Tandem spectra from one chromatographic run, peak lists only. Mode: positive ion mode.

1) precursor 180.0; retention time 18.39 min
INTENSE at m/z 98.9.

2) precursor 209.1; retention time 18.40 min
INTENSE at m/z 55.0 / 149.8 / 209.0 / 209.0 / 209.1.

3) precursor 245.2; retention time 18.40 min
INTENSE at m/z 55.0.

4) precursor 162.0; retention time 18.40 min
INTENSE at m/z 131.0 / 146.0.
MODERATE at m/z 57.9 / 57.9.

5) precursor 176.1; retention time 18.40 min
INTENSE at m/z 146.0.

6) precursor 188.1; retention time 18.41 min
INTENSE at m/z 93.0 / 106.0 / 188.0.
MODERATE at m/z 67.0 / 92.0 / 106.0.

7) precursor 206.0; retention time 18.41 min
INTENSE at m/z 79.9 / 160.0.

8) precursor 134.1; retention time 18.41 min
INTENSE at m/z 57.9 / 64.9 / 92.9 / 134.0.
MODERATE at m/z 105.9 / 134.0.

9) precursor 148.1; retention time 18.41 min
INTENSE at m/z 130.0 / 148.0.
MODERATE at m/z 52.0 / 77.0 / 148.0.

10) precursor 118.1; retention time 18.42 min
INTENSE at m/z 58.0 / 59.9 / 76.9.
MODERATE at m/z 118.0.

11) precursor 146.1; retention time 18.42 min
INTENSE at m/z 59.9 / 60.9 / 100.9 / 101.9.
MODERATE at m/z 57.9 / 62.9 / 101.9.

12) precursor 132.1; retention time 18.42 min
INTENSE at m/z 62.9.
MODERATE at m/z 103.9.

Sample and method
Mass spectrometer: ABI Sciex 5600 TripleTOF
Preparation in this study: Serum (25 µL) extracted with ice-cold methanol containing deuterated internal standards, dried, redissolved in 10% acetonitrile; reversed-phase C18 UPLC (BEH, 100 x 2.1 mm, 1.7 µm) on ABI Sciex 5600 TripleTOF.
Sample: method: reversed phase C18 UPLC, ABI Sciex 5600 TripleTOF; run type: standard; material: tryptophan metabolite calibration standards; diluted factor: 1; chromatography: Reversed phase; ACQUITY UPLC BEH C18 (100 x 2.1mm,1.7um)
Study: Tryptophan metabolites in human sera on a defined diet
